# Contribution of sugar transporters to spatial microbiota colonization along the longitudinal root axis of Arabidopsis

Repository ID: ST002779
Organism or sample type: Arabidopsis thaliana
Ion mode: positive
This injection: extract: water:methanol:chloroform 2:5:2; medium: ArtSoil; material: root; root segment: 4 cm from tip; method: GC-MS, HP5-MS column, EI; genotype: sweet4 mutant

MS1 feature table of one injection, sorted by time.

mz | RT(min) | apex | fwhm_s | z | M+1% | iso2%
213.1 | 17.05 | 6.0e3 | 2 | 1 | 22 | -
123.1 | 17.05 | 5.9e3 | 2 | - | - | -
283.2 | 17.05 | 5.8e3 | 2 | 1 | 26 | -
86.0 | 17.05 | 5.6e3 | 2 | - | - | -
269.2 | 17.05 | 5.4e3 | 2 | - | - | -
339.2 | 17.05 | 4.6e3 | 2 | - | - | -
139.1 | 17.05 | 3.5e3 | 2 | - | - | -
153.1 | 17.05 | 3.3e3 | 2 | - | - | -
189.1 | 17.05 | 3.2e3 | 2 | - | - | -
167.1 | 17.05 | 3.2e3 | 2 | - | - | -
140.1 | 17.05 | 3.2e3 | 2 | - | - | -
163.1 | 17.05 | 2.4e3 | 2 | - | - | -
224.1 | 17.05 | 2.4e3 | 2 | - | - | -
106.0 | 17.05 | 2.3e3 | 4 | - | - | -
325.1 | 17.05 | 2.0e3 | 2 | - | - | -
114.0 | 17.05 | 2.0e3 | 2 | - | - | -
136.0 | 17.05 | 2.0e3 | 1 | - | - | -
151.0 | 17.05 | 1.7e3 | 6 | - | - | -
238.2 | 17.05 | 1.5e3 | 2 | - | - | -
286.2 | 17.06 | 2.1e3 | 2 | - | - | -
267.1 | 17.06 | 2.1e3 | 3 | - | - | -
265.2 | 17.06 | 1.6e3 | 2 | - | - | -
291.1 | 17.07 | 2.9e3 | 2 | - | - | -
292.0 | 17.08 | 1.4e3 | 3 | - | - | -
192.0 | 17.08 | 3.0e3 | 2 | - | - | -
333.0 | 17.08 | 1.6e3 | 3 | - | - | -
204.1 | 17.09 | 6.4e3 | 3 | - | - | -
407.1 | 17.09 | 3.3e3 | 2 | 1 | 31 | 30
169.0 | 17.09 | 3.0e3 | 5 | - | - | -
142.0 | 17.09 | 2.6e3 | 4 | - | - | -
280.0 | 17.09 | 1.6e3 | 2 | - | - | -
190.0 | 17.09 | 1.6e3 | 4 | - | - | -
226.0 | 17.09 | 1.3e3 | 4 | - | - | -
217.1 | 17.09 | 7.7e3 | 5 | - | - | -
369.1 | 17.09 | 5.8e3 | 2 | - | - | -
270.1 | 17.09 | 5.5e3 | 2 | - | - | -
305.1 | 17.09 | 4.1e3 | 2 | - | - | -
345.1 | 17.09 | 4.0e3 | 2 | - | - | -
193.0 | 17.09 | 3.3e3 | 3 | - | - | -
181.0 | 17.09 | 3.1e3 | 2 | - | - | -
373.1 | 17.09 | 2.9e3 | 2 | - | - | -
306.1 | 17.09 | 2.5e3 | 2 | - | - | -
497.2 | 17.09 | 2.5e3 | 2 | 1 | 33 | -
308.0 | 17.09 | 2.4e3 | 2 | - | - | -
331.1 | 17.09 | 2.0e3 | 4 | - | - | -
395.1 | 17.09 | 1.4e3 | 2 | - | - | -
434.2 | 17.09 | 1.4e3 | 2 | - | - | -
329.0 | 17.09 | 1.4e3 | 6 | - | - | -
422.1 | 17.09 | 6.9e3 | 2 | - | - | -
398.1 | 17.09 | 6.8e3 | 2 | 1 | 36 | 19
587.3 | 17.09 | 5.8e3 | 2 | 1 | 46 | -
239.0 | 17.09 | 5.5e3 | 2 | 1 | 24 | -
318.1 | 17.09 | 5.2e3 | 2 | 1 | 36 | 18
225.0 | 17.09 | 3.4e3 | 2 | - | - | -
423.1 | 17.09 | 3.4e3 | 2 | 1 | 38 | 18
370.1 | 17.09 | 3.2e3 | 2 | - | - | -
387.1 | 17.09 | 3.2e3 | 2 | 1 | 34 | -
394.1 | 17.09 | 2.9e3 | 2 | - | - | -
245.1 | 17.09 | 2.5e3 | 3 | - | - | -
433.2 | 17.09 | 2.5e3 | 2 | - | - | -
432.2 | 17.09 | 2.0e3 | 2 | - | - | -
389.1 | 17.09 | 1.9e3 | 2 | 1 | 32 | -
383.1 | 17.09 | 1.9e3 | 2 | 1 | 35 | 23
589.3 | 17.09 | 1.9e3 | 2 | 1 | 43 | -
371.1 | 17.09 | 1.5e3 | 2 | - | - | -
367.0 | 17.09 | 1.4e3 | 2 | - | - | -
230.1 | 17.10 | 5.0e3 | 3 | - | - | -
205.1 | 17.10 | 2.1e3 | 6 | - | - | -
231.0 | 17.10 | 1.7e3 | 5 | - | - | -
332.1 | 17.10 | 1.6e3 | 3 | - | - | -
141.0 | 17.11 | 2.8e3 | 3 | - | - | -
347.1 | 17.11 | 1.9e3 | 2 | - | - | -
254.0 | 17.11 | 1.4e3 | 4 | - | - | -
100.0 | 17.12 | 9.1e3 | 2 | - | - | -
115.0 | 17.12 | 8.0e3 | 2 | - | - | -
155.1 | 17.12 | 6.0e3 | 2 | - | - | -
244.1 | 17.12 | 5.6e3 | 3 | - | - | -
210.1 | 17.12 | 5.4e3 | 1 | - | - | -
297.1 | 17.12 | 5.3e3 | 2 | - | - | -
218.1 | 17.12 | 5.1e3 | 2 | - | - | -
324.1 | 17.12 | 4.8e3 | 1 | - | - | -
259.1 | 17.12 | 4.7e3 | 2 | - | - | -
274.1 | 17.12 | 4.5e3 | 1 | 1 | 32 | 17
139.0 | 17.12 | 4.0e3 | 2 | - | - | -
253.0 | 17.12 | 3.9e3 | 3 | - | - | -
114.0 | 17.12 | 3.2e3 | 2 | - | - | -
346.1 | 17.12 | 2.9e3 | 2 | - | - | -
102.0 | 17.12 | 2.6e3 | 2 | - | - | -
258.1 | 17.12 | 2.4e3 | 2 | - | - | -
182.0 | 17.12 | 2.4e3 | 2 | - | - | -
232.1 | 17.12 | 2.2e3 | 2 | - | - | -
170.0 | 17.12 | 1.7e3 | 3 | - | - | -
174.0 | 17.12 | 1.7e3 | 2 | - | - | -
112.0 | 17.12 | 1.7e3 | 2 | - | - | -
197.0 | 17.12 | 1.7e3 | 5 | - | - | -
260.1 | 17.12 | 1.7e3 | 1 | - | - | -
216.0 | 17.12 | 5.0e3 | 1 | - | - | -
154.0 | 17.12 | 4.9e3 | 2 | - | - | -
516.3 | 17.12 | 4.2e3 | 2 | 1 | 48 | 26
426.2 | 17.12 | 3.3e3 | 1 | 1 | 40 | 23
188.0 | 17.12 | 3.1e3 | 2 | - | - | -
488.3 | 17.12 | 3.1e3 | 2 | 1 | 52 | 30
195.0 | 17.12 | 2.2e3 | 3 | - | - | -
140.0 | 17.12 | 2.0e3 | 2 | - | - | -
172.0 | 17.12 | 2.0e3 | 2 | - | - | -
179.0 | 17.12 | 2.0e3 | 3 | - | - | -
531.2 | 17.12 | 2.0e3 | 2 | 1 | 43 | 29
252.1 | 17.12 | 1.6e3 | 2 | - | - | -
232.0 | 17.18 | 1.3e3 | 2 | - | - | -
189.0 | 17.19 | 2.6e3 | 2 | - | - | -
335.1 | 17.19 | 4.3e3 | 2 | 1 | 30 | -
395.2 | 17.19 | 2.2e3 | 2 | 1 | 32 | -
365.1 | 17.19 | 2.1e3 | 2 | - | - | -
334.1 | 17.19 | 9.7e3 | 2 | - | - | -
172.1 | 17.19 | 5.2e3 | 2 | - | - | -
364.1 | 17.19 | 2.5e3 | 2 | - | - | -
173.0 | 17.19 | 2.1e3 | 2 | - | - | -
235.0 | 17.19 | 1.9e3 | 2 | 1 | 28 | -
277.1 | 17.19 | 1.5e3 | 2 | - | - | -
306.0 | 17.19 | 1.3e3 | 2 | - | - | -
202.0 | 17.19 | 1.3e3 | 3 | - | - | -
394.2 | 17.20 | 3.5e3 | 2 | - | - | -
305.1 | 17.20 | 2.4e3 | 2 | - | - | -
393.2 | 17.20 | 2.2e3 | 2 | - | - | -
201.0 | 17.20 | 1.3e3 | 2 | - | - | -
253.0 | 17.26 | 3.5e3 | 3 | - | - | -
341.0 | 17.29 | 7.1e3 | 2 | - | - | -
401.0 | 17.29 | 3.2e3 | 2 | - | - | -
343.0 | 17.29 | 2.0e3 | 2 | - | - | -
297.0 | 17.29 | 1.4e3 | 2 | - | - | -
431.1 | 17.29 | 8.0e3 | 2 | 1 | 40 | 14
342.0 | 17.29 | 3.1e3 | 2 | - | - | -
415.0 | 17.29 | 3.1e3 | 2 | 1 | 34 | -
327.0 | 17.29 | 2.9e3 | 2 | 1 | 31 | 30
324.9 | 17.29 | 2.2e3 | 1 | - | - | -
205.0 | 17.29 | 2.2e3 | 2 | - | - | -
369.1 | 17.29 | 2.1e3 | 2 | 1 | 35 | -
265.0 | 17.29 | 1.9e3 | 2 | - | - | -
399.0 | 17.29 | 1.5e3 | 2 | 1 | 37 | -
402.0 | 17.29 | 1.4e3 | 2 | - | - | -
295.1 | 17.29 | 5.4e3 | 2 | - | - | -
267.0 | 17.29 | 3.5e3 | 2 | - | - | -
503.1 | 17.29 | 2.2e3 | 1 | - | - | -
296.0 | 17.29 | 1.8e3 | 2 | - | - | -
145.0 | 17.29 | 1.5e3 | 3 | - | - | -
279.0 | 17.29 | 1.3e3 | 2 | - | - | -
504.1 | 17.29 | 1.3e3 | 2 | - | - | -
144.1 | 17.30 | 2.1e3 | 2 | - | - | -
174.0 | 17.31 | 2.0e3 | 2 | - | - | -
123.1 | 17.32 | 1.7e3 | 2 | - | - | -
284.2 | 17.32 | 6.6e3 | 2 | 1 | 23 | -
70.0 | 17.32 | 3.7e3 | 2 | - | - | -
152.1 | 17.32 | 2.6e3 | 2 | - | - | -
240.1 | 17.32 | 1.5e3 | 2 | - | - | -
361.2 | 17.37 | 1.9e3 | 2 | 1 | 37 | 19
331.1 | 17.37 | 1.4e3 | 3 | 1 | 31 | -
218.1 | 17.38 | 1.2e4 | 2 | 1 | 22 | 12
368.1 | 17.38 | 1.4e3 | 1 | - | - | -
117.0 | 17.39 | 8.6e3 | 2 | - | - | -
116.0 | 17.39 | 3.7e3 | 2 | - | - | -
161.1 | 17.39 | 2.2e3 | 2 | - | - | -
118.0 | 17.39 | 1.6e3 | 3 | - | - | -
97.0 | 17.44 | 1.3e3 | 1 | - | - | -
98.0 | 17.57 | 2.5e3 | 2 | - | - | -
319.1 | 17.61 | 2.7e3 | 3 | - | - | -
291.1 | 17.61 | 1.9e3 | 3 | - | - | -
205.1 | 17.62 | 2.7e3 | 3 | - | - | -
165.0 | 17.62 | 2.5e3 | 2 | 1 | 20 | 17
342.1 | 17.62 | 2.4e3 | 2 | 1 | 35 | 23
290.1 | 17.62 | 7.0e3 | 2 | - | - | -
218.0 | 17.62 | 1.8e3 | 4 | - | - | -
156.0 | 17.62 | 1.6e3 | 3 | - | - | -
221.0 | 17.69 | 6.4e3 | 2 | 1 | 27 | 22
295.1 | 17.69 | 3.0e3 | 2 | 1 | 33 | 21
369.1 | 17.69 | 1.5e3 | 2 | - | - | -
245.0 | 17.72 | 1.3e3 | 2 | 1 | 28 | -
203.0 | 17.77 | 1.4e3 | 2 | - | - | -
204.1 | 17.79 | 3.9e3 | 4 | - | - | -
218.1 | 17.82 | 3.0e3 | 3 | - | - | -
219.0 | 17.82 | 1.3e3 | 4 | - | - | -
315.1 | 17.82 | 1.0e4 | 2 | 1 | 28 | 16
217.1 | 17.82 | 8.7e3 | 3 | - | - | -
129.0 | 17.83 | 3.8e3 | 3 | - | - | -
357.1 | 17.83 | 3.2e3 | 2 | 1 | 31 | 23
157.0 | 17.83 | 1.9e3 | 3 | - | - | -
210.9 | 17.83 | 1.5e3 | 2 | - | - | -
314.0 | 17.83 | 1.4e3 | 3 | - | - | -
299.1 | 17.83 | 1.0e4 | 3 | 1 | 28 | 17
161.0 | 17.83 | 1.3e3 | 2 | - | - | -
387.2 | 17.83 | 7.4e3 | 2 | 1 | 38 | 23
247.1 | 17.83 | 3.7e3 | 2 | 1 | 19 | -
160.0 | 17.83 | 2.3e3 | 2 | - | - | -
331.0 | 17.84 | 1.8e3 | 3 | - | - | -
231.0 | 17.90 | 1.9e3 | 2 | - | - | -
249.0 | 17.90 | 1.4e3 | 2 | - | - | -
160.0 | 17.91 | 7.3e3 | 2 | - | - | -
357.1 | 17.91 | 6.9e3 | 2 | 1 | 31 | 15
157.0 | 17.91 | 4.9e3 | 2 | - | - | -
161.0 | 17.91 | 4.0e3 | 2 | - | - | -
331.1 | 17.91 | 2.8e3 | 2 | - | - | -
89.0 | 17.91 | 2.2e3 | 3 | - | - | -
211.0 | 17.91 | 2.0e3 | 2 | - | - | -
143.0 | 17.91 | 1.8e3 | 2 | - | - | -
243.0 | 17.91 | 1.4e3 | 2 | - | - | -
162.9 | 17.91 | 1.3e3 | 2 | - | - | -
217.1 | 17.91 | 1.1e4 | 2 | 1 | 26 | 13
247.1 | 17.91 | 8.8e3 | 2 | 1 | 23 | -
315.1 | 17.91 | 7.5e3 | 2 | 1 | 32 | 20
129.0 | 17.91 | 7.0e3 | 2 | - | - | -
204.1 | 17.91 | 3.7e3 | 2 | - | - | -
101.0 | 17.91 | 3.1e3 | 2 | - | - | -
116.0 | 17.91 | 3.0e3 | 2 | - | - | -
471.2 | 17.91 | 3.0e3 | 2 | 1 | 38 | 26
283.0 | 17.91 | 2.1e3 | 3 | - | - | -
186.1 | 17.91 | 1.9e3 | 2 | - | - | -
230.0 | 17.91 | 1.9e3 | 2 | - | - | -
189.0 | 17.91 | 1.8e3 | 3 | - | - | -
158.0 | 17.91 | 1.7e3 | 2 | - | - | -
96.9 | 17.91 | 1.6e3 | 20 | - | - | -
286.0 | 17.91 | 1.3e3 | 2 | - | - | -
314.1 | 17.92 | 3.1e3 | 2 | - | - | -
205.0 | 17.92 | 2.0e3 | 3 | - | - | -
203.0 | 17.92 | 1.5e3 | 2 | - | - | -
216.0 | 17.92 | 1.3e3 | 2 | - | - | -
225.0 | 17.92 | 1.3e3 | 2 | - | - | -
267.1 | 18.01 | 2.1e3 | 2 | - | - | -
285.2 | 18.01 | 1.9e3 | 2 | 1 | 25 | -
245.1 | 18.02 | 2.3e3 | 2 | - | - | -
205.0 | 18.02 | 2.3e3 | 3 | - | - | -
417.1 | 18.02 | 2.6e3 | 2 | 1 | 38 | 16
299.0 | 18.05 | 5.8e3 | 2 | 1 | 27 | 16
387.1 | 18.05 | 5.1e3 | 2 | 1 | 29 | 22
247.0 | 18.05 | 2.3e3 | 2 | 1 | 21 | -
315.1 | 18.05 | 2.3e3 | 3 | - | - | -
357.1 | 18.05 | 1.4e3 | 2 | 1 | 40 | 26
157.0 | 18.05 | 1.4e3 | 2 | - | - | -
129.0 | 18.11 | 4.2e3 | 2 | - | - | -
204.1 | 18.17 | 5.4e3 | 2 | - | - | -
219.1 | 18.17 | 2.1e3 | 2 | - | - | -
375.1 | 18.17 | 1.6e3 | 1 | 1 | 32 | 22
217.1 | 18.17 | 8.0e3 | 2 | - | - | -
305.0 | 18.17 | 1.7e3 | 2 | 1 | 33 | -
292.1 | 18.18 | 1.9e3 | 2 | - | - | -
239.1 | 18.20 | 3.6e3 | 2 | - | - | -
127.9 | 18.21 | 1.4e3 | 9 | - | - | -
144.0 | 18.22 | 1.4e3 | 3 | - | - | -
267.0 | 18.23 | 6.5e3 | 2 | - | - | -
369.1 | 18.23 | 5.5e3 | 2 | - | - | -
327.0 | 18.23 | 5.4e3 | 2 | 1 | 33 | 21
296.1 | 18.23 | 4.2e3 | 2 | - | - | -
265.0 | 18.23 | 3.7e3 | 2 | - | - | -
267.9 | 18.23 | 2.2e3 | 2 | - | - | -
162.9 | 18.23 | 1.3e3 | 3 | - | - | -
295.1 | 18.24 | 1.2e4 | 2 | - | - | -
505.1 | 18.24 | 7.2e3 | 2 | 1 | 34 | 15
401.0 | 18.24 | 5.3e3 | 2 | 1 | 36 | -
325.0 | 18.24 | 3.9e3 | 2 | 1 | 32 | -
87.0 | 18.24 | 2.9e3 | 4 | - | - | -
279.0 | 18.24 | 2.8e3 | 2 | - | - | -
297.0 | 18.24 | 2.8e3 | 2 | 1 | 32 | -
145.0 | 18.24 | 2.7e3 | 2 | - | - | -
370.1 | 18.24 | 2.4e3 | 2 | - | - | -
339.0 | 18.24 | 2.0e3 | 2 | - | - | -
189.0 | 18.24 | 1.7e3 | 3 | - | - | -
402.9 | 18.24 | 1.6e3 | 2 | 1 | 39 | -
250.9 | 18.24 | 1.6e3 | 2 | 1 | 27 | -
268.9 | 18.24 | 1.4e3 | 3 | - | - | -
459.0 | 18.24 | 1.4e3 | 2 | 1 | 43 | -
371.1 | 18.24 | 1.3e3 | 2 | - | - | -
191.0 | 18.24 | 1.2e4 | 2 | 1 | 24 | -
415.0 | 18.24 | 7.0e3 | 2 | 1 | 38 | 25
399.0 | 18.24 | 2.6e3 | 2 | 1 | 39 | -
206.1 | 18.24 | 2.1e3 | 3 | - | - | -
461.0 | 18.24 | 2.1e3 | 2 | 1 | 36 | -
433.1 | 18.24 | 2.0e3 | 2 | 1 | 44 | -
475.0 | 18.24 | 1.8e3 | 2 | 1 | 50 | -
489.1 | 18.24 | 1.7e3 | 2 | 1 | 45 | -
217.1 | 18.24 | 1.1e4 | 3 | - | - | -
205.1 | 18.24 | 7.0e3 | 2 | - | - | -
103.0 | 18.24 | 6.3e3 | 3 | - | - | -
307.1 | 18.24 | 3.5e3 | 2 | - | - | -
319.1 | 18.24 | 3.4e3 | 2 | - | - | -
219.0 | 18.24 | 2.1e3 | 3 | - | - | -
320.1 | 18.24 | 1.3e3 | 2 | - | - | -
331.1 | 18.25 | 6.8e3 | 2 | 1 | 34 | 25
262.1 | 18.25 | 3.2e3 | 2 | - | - | -
259.1 | 18.25 | 3.2e3 | 2 | - | - | -
305.1 | 18.25 | 2.7e3 | 2 | - | - | -
421.2 | 18.25 | 2.4e3 | 2 | - | - | -
422.2 | 18.25 | 1.5e3 | 2 | - | - | -
100.0 | 18.25 | 1.4e3 | 3 | - | - | -
308.1 | 18.25 | 1.3e3 | 2 | - | - | -
204.1 | 18.25 | 4.5e3 | 3 | - | - | -
218.1 | 18.25 | 3.1e3 | 3 | - | - | -
84.0 | 18.25 | 1.7e3 | 3 | - | - | -
156.9 | 18.25 | 1.3e3 | 4 | - | - | -
299.0 | 18.26 | 1.7e3 | 4 | - | - | -
132.0 | 18.36 | 3.4e3 | 2 | - | - | -
117.0 | 18.36 | 5.7e3 | 2 | - | - | -
145.0 | 18.36 | 2.1e3 | 2 | - | - | -
369.3 | 18.37 | 3.2e3 | 2 | 1 | 32 | 11
218.0 | 18.37 | 2.3e3 | 4 | - | - | -
319.1 | 18.41 | 1.5e3 | 2 | - | - | -
205.0 | 18.41 | 1.8e3 | 3 | - | - | -
307.1 | 18.41 | 1.6e3 | 2 | - | - | -
331.1 | 18.42 | 2.1e3 | 3 | - | - | -
182.1 | 18.48 | 1.8e3 | 1 | - | - | -
197.0 | 18.51 | 1.7e3 | 2 | - | - | -
233.0 | 18.52 | 1.5e3 | 1 | 1 | 24 | -
343.1 | 18.55 | 1.6e3 | 3 | - | - | -
315.1 | 18.55 | 1.1e4 | 2 | 1 | 28 | 19
204.1 | 18.55 | 3.5e3 | 3 | - | - | -
305.1 | 18.55 | 1.6e3 | 3 | - | - | -
246.1 | 18.55 | 1.5e3 | 2 | - | - | -
243.0 | 18.55 | 1.3e3 | 5 | - | - | -
255.0 | 18.55 | 1.3e3 | 4 | - | - | -
299.1 | 18.55 | 9.2e3 | 2 | 1 | 30 | 16
217.1 | 18.55 | 7.6e3 | 4 | - | - | -
387.1 | 18.55 | 4.8e3 | 2 | 1 | 39 | -
389.1 | 18.55 | 3.1e3 | 2 | 1 | 32 | 13
433.1 | 18.55 | 1.6e3 | 2 | 1 | 34 | 18
332.1 | 18.55 | 1.3e3 | 2 | - | - | -
205.0 | 18.56 | 1.6e3 | 5 | - | - | -
221.1 | 18.63 | 6.5e3 | 2 | 1 | 23 | 15
369.1 | 18.63 | 1.4e3 | 2 | - | - | -
295.1 | 18.63 | 2.9e3 | 2 | - | - | -
204.0 | 18.64 | 4.0e3 | 2 | - | - | -
66.9 | 18.66 | 2.0e3 | 119 | - | - | -
201.0 | 18.71 | 1.3e3 | 2 | - | - | -
83.0 | 18.73 | 1.4e3 | 5 | - | - | -
430.2 | 18.77 | 3.5e3 | 2 | - | - | -
360.1 | 18.77 | 3.0e3 | 2 | - | - | -
205.0 | 18.77 | 2.7e3 | 3 | - | - | -
245.0 | 18.77 | 1.8e3 | 2 | - | - | -
431.2 | 18.77 | 1.7e3 | 2 | - | - | -
361.1 | 18.77 | 1.4e3 | 2 | - | - | -
520.2 | 18.77 | 1.9e3 | 2 | 1 | 41 | -
165.1 | 18.89 | 4.7e3 | 2 | 1 | 17 | -
211.0 | 18.92 | 1.3e3 | 2 | - | - | -
204.1 | 18.95 | 6.1e3 | 2 | - | - | -
361.1 | 18.95 | 3.2e3 | 2 | 1 | 36 | -
205.1 | 19.01 | 3.7e3 | 3 | - | - | -
206.0 | 19.01 | 1.9e3 | 2 | - | - | -
273.1 | 19.03 | 3.2e3 | 2 | 1 | 29 | -
157.0 | 19.03 | 1.8e3 | 3 | - | - | -
231.0 | 19.03 | 1.6e3 | 2 | - | - | -
383.3 | 19.03 | 1.6e3 | 2 | - | - | -
363.2 | 19.04 | 3.1e3 | 2 | - | - | -
319.1 | 19.04 | 1.6e3 | 3 | - | - | -
116.0 | 19.06 | 3.0e3 | 2 | - | - | -
117.0 | 19.06 | 6.8e3 | 4 | - | - | -
161.0 | 19.06 | 1.8e3 | 2 | - | - | -
113.0 | 19.09 | 1.4e3 | 4 | - | - | -
166.9 | 19.09 | 1.6e3 | 2 | 1 | 18 | -
110.0 | 19.09 | 1.3e3 | 3 | - | - | -
82.0 | 19.10 | 2.0e3 | 2 | - | - | -
172.1 | 19.10 | 9.2e3 | 2 | - | - | -
103.0 | 19.10 | 6.5e3 | 3 | - | - | -
129.0 | 19.10 | 5.4e3 | 2 | - | - | -
169.0 | 19.10 | 4.8e3 | 2 | - | - | -
271.1 | 19.10 | 4.4e3 | 2 | 1 | 31 | 15
200.1 | 19.10 | 3.5e3 | 2 | - | - | -
84.1 | 19.10 | 3.2e3 | 2 | - | - | -
289.1 | 19.10 | 2.3e3 | 2 | - | - | -
100.0 | 19.10 | 2.2e3 | 2 | - | - | -
103.9 | 19.10 | 1.3e3 | 3 | - | - | -
243.1 | 19.10 | 4.3e3 | 2 | - | - | -
218.1 | 19.10 | 4.2e3 | 2 | - | - | -
219.0 | 19.10 | 2.6e3 | 3 | - | - | -
319.1 | 19.10 | 2.5e3 | 2 | 1 | 35 | 22
156.0 | 19.10 | 2.3e3 | 2 | - | - | -
173.0 | 19.10 | 2.2e3 | 2 | - | - | -
331.0 | 19.10 | 2.1e3 | 3 | - | - | -
189.0 | 19.10 | 2.1e3 | 3 | - | - | -
143.0 | 19.10 | 1.6e3 | 2 | - | - | -
155.0 | 19.10 | 1.4e3 | 2 | - | - | -
245.0 | 19.10 | 1.4e3 | 2 | - | - | -
244.0 | 19.10 | 1.3e3 | 2 | - | - | -
229.0 | 19.11 | 1.7e3 | 2 | - | - | -
305.0 | 19.11 | 1.3e3 | 2 | - | - | -
210.0 | 19.12 | 1.6e3 | 2 | - | - | -
265.0 | 19.12 | 6.5e3 | 2 | 1 | 28 | -
370.1 | 19.12 | 4.3e3 | 2 | - | - | -
145.0 | 19.12 | 4.2e3 | 2 | - | - | -
339.0 | 19.12 | 3.5e3 | 2 | 1 | 36 | -
192.0 | 19.12 | 2.1e3 | 4 | - | - | -
163.0 | 19.12 | 1.8e3 | 4 | - | - | -
250.9 | 19.12 | 1.7e3 | 2 | - | - | -
285.0 | 19.12 | 1.3e3 | 2 | - | - | -
415.1 | 19.13 | 1.2e4 | 2 | 1 | 39 | 28
401.0 | 19.13 | 1.0e4 | 2 | 1 | 38 | -
327.0 | 19.13 | 8.6e3 | 2 | 1 | 34 | 24
325.0 | 19.13 | 6.8e3 | 2 | - | - | -
205.0 | 19.13 | 6.6e3 | 3 | - | - | -
279.0 | 19.13 | 4.7e3 | 2 | - | - | -
399.0 | 19.13 | 4.0e3 | 2 | 1 | 42 | -
460.9 | 19.13 | 3.4e3 | 2 | 1 | 37 | -
403.0 | 19.13 | 3.2e3 | 2 | 1 | 31 | 25
475.0 | 19.13 | 3.1e3 | 1 | 1 | 36 | -
371.1 | 19.13 | 2.9e3 | 1 | 1 | 24 | 26
